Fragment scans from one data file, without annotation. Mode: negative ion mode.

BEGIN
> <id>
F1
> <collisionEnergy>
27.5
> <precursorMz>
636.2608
99.9258 [83],
116.9286 [1000],
117.0194 [34],
117.9286 [38]
END

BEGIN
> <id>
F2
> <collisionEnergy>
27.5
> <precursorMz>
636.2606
99.9258 [75],
116.9286 [1000],
117.0194 [27],
117.9287 [38]
END

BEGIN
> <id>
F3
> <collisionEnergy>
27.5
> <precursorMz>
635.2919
60.9931 [163],
88.9881 [1000],
89.0244 [30]
END

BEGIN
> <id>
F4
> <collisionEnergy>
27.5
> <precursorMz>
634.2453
99.9259 [76],
116.9286 [1000],
117.0194 [25],
117.9287 [39]
END

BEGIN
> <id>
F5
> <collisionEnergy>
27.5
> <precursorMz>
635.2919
60.9931 [155],
61.9883 [46],
85.0293 [21],
88.9880 [1000],
89.0244 [35]
END

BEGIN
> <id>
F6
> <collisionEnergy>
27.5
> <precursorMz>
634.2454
99.9258 [80],
116.9286 [1000],
117.0193 [30],
117.9287 [43]
END

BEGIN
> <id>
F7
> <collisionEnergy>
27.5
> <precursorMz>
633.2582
99.9258 [115],
116.9286 [1000],
117.0195 [32],
117.9287 [41]
END

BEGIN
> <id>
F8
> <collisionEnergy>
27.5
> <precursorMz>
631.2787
61.9883 [21],
79.9574 [47],
96.9601 [1000],
383.2439 [23],
631.2793 [651]
END

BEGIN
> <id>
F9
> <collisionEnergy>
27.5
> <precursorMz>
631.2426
73.0294 [23],
99.9259 [118],
116.9286 [1000],
117.0193 [43],
117.9287 [44]
END

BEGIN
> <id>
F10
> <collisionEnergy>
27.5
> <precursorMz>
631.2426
73.0294 [21],
99.9258 [120],
116.9286 [1000],
117.0194 [37],
117.9287 [39]
END

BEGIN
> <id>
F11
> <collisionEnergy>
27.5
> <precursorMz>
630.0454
61.9883 [175],
126.9051 [1000]
END

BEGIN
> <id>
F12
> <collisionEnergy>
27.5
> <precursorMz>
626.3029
61.9883 [1000],
80.9652 [29]
END

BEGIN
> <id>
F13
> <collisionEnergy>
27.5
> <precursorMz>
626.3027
61.9883 [1000]
END

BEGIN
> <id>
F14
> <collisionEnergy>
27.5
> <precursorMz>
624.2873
61.9883 [1000]
END

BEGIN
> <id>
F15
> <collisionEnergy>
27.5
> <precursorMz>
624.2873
61.9883 [1000]
END

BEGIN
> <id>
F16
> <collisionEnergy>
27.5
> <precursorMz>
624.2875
61.9883 [1000]
END

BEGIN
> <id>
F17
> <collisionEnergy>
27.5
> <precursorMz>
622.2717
61.9883 [1000]
END

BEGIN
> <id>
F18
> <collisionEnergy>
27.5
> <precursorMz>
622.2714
61.9883 [1000]
END

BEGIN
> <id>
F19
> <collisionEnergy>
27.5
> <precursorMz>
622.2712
61.9883 [1000]
END

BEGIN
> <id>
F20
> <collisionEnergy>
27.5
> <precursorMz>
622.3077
61.9883 [1000]
END

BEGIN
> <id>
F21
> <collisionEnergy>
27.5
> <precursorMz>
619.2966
60.9931 [176],
88.0040 [21],
88.9880 [1000],
89.0245 [93]
END

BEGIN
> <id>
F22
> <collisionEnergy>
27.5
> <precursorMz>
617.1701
59.0137 [40],
61.9883 [52],
71.0138 [26],
79.9574 [410],
85.0295 [64],
89.0246 [22],
95.9524 [89],
96.9601 [1000],
110.9757 [97],
116.9285 [40],
137.0243 [26],
259.0276 [22],
587.1559 [24],
617.1689 [978]
END

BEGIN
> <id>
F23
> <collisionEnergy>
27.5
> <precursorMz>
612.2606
99.9258 [75],
116.9286 [1000],
117.0194 [32],
117.9287 [37]
END

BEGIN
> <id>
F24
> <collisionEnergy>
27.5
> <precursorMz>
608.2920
61.9883 [1000]
END

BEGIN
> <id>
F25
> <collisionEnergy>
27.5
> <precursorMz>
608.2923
61.9883 [1000]
END

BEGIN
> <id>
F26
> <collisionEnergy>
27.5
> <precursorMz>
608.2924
61.9883 [1000]
END

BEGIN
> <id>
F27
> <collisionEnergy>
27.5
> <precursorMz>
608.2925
61.9883 [1000]
END

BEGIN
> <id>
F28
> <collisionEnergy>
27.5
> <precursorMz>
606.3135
61.9883 [1000],
88.9881 [84]
END

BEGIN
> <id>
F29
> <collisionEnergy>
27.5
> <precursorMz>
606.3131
61.9883 [1000],
409.2960 [74]
END

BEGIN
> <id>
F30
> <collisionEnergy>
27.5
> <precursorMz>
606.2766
59.0138 [31],
61.9883 [1000]
END

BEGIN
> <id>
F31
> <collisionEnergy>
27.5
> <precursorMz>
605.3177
60.9930 [174],
61.9882 [23],
78.9590 [24],
88.9881 [1000],
89.0243 [197],
291.7278 [20],
470.0799 [21]
END

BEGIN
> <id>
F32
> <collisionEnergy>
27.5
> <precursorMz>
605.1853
85.0294 [29],
100.0040 [20],
121.0296 [315],
148.0629 [50],
153.0558 [257],
197.0455 [1000],
198.0489 [28],
324.0728 [58]
END

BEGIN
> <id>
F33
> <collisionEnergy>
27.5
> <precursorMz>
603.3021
60.9931 [154],
88.0039 [32],
88.9881 [1000],
89.0244 [301]
END

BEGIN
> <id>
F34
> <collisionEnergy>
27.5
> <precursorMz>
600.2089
61.9883 [1000]
END

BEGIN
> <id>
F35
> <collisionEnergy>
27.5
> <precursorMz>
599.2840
119.0502 [413],
120.0536 [123],
135.0453 [1000],
136.0485 [303],
145.0295 [160],
146.0331 [46],
332.1613 [59],
333.1647 [54],
342.1455 [58],
343.1486 [74],
453.2221 [58],
462.2030 [54],
463.2065 [176],
479.2013 [72]
END

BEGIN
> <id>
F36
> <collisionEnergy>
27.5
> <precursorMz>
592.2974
61.9883 [1000]
END

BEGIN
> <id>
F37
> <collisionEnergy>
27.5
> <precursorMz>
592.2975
61.9883 [1000]
END

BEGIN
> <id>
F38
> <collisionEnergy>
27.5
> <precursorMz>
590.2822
61.9883 [1000]
END

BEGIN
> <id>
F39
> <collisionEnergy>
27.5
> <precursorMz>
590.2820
61.9883 [1000]
END

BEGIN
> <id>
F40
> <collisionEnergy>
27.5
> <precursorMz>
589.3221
75.0087 [1000]
END

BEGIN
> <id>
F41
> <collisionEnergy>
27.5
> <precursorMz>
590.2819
61.9883 [1000]
END

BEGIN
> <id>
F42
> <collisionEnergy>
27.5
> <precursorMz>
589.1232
79.9574 [25],
96.9601 [1000]
END

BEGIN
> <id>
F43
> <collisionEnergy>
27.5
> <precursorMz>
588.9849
61.9884 [85],
126.9051 [669],
198.0320 [83],
199.0397 [87],
214.0272 [67],
242.0218 [243],
243.0292 [129],
270.0164 [55],
271.0246 [360],
276.9001 [98],
299.0193 [101],
425.9240 [964],
426.9310 [693],
588.9845 [1000]
END

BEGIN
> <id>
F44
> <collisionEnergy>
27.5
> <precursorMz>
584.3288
61.9883 [1000]
END

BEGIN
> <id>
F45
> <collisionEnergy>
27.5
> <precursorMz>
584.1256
61.9883 [1000]
END

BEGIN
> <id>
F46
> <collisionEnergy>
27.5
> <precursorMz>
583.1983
78.9590 [891],
99.9255 [127],
115.9207 [425],
116.9285 [276],
152.9959 [295],
178.8842 [139],
179.8920 [251],
180.8998 [210],
196.8948 [418],
235.9185 [93],
236.9264 [142],
255.2316 [89],
547.1760 [80],
583.1979 [1000]
END

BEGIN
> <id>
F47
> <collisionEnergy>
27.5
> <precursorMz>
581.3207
61.9883 [1000]
END

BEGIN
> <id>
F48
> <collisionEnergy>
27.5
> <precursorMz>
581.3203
61.9883 [1000],
279.2327 [21]
END

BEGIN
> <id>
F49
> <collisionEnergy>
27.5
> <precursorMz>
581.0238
99.9258 [105],
116.9286 [1000],
117.9287 [30],
463.0881 [27]
END

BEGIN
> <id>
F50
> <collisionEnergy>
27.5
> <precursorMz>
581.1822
78.9590 [1000],
99.9257 [109],
115.9208 [375],
116.9286 [284],
152.9958 [276],
171.0063 [136],
178.8842 [148],
179.8921 [416],
180.9002 [278],
196.8948 [480],
235.9182 [113],
236.9260 [270],
563.1735 [74],
581.1821 [815]
END

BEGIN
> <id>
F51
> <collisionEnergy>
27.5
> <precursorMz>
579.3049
61.9883 [1000]
END

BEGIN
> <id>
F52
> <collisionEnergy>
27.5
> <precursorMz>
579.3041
61.9883 [1000],
277.2171 [22]
END

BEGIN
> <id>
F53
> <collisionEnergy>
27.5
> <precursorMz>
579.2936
61.9882 [1000],
74.8796 [196],
78.9589 [286],
91.8770 [230],
223.0076 [225],
320.8054 [195]
END

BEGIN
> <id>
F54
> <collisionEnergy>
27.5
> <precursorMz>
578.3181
61.9883 [1000],
80.9651 [43]
END

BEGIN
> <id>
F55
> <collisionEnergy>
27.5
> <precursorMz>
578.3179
61.9883 [1000],
80.9651 [58]
END

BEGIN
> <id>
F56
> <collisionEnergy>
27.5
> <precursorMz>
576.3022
61.9883 [1000]
END

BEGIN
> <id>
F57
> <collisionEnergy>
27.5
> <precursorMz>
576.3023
61.9883 [1000],
80.9651 [46]
END

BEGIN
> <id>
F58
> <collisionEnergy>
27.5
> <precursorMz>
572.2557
61.9883 [1000]
END

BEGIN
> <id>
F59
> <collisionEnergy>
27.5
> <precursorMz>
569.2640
99.9258 [76],
116.9286 [1000],
117.9286 [29]
END

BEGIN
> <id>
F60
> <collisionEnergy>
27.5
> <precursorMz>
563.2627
59.0137 [138],
61.9883 [1000],
115.9864 [132],
132.0337 [122],
327.2175 [280],
381.1035 [155]
END

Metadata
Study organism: Begonia cucullata
Acquired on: Q Exactive
Title: Reference metabolome of Begonia cucullata, several tissues, redundant spectra removed
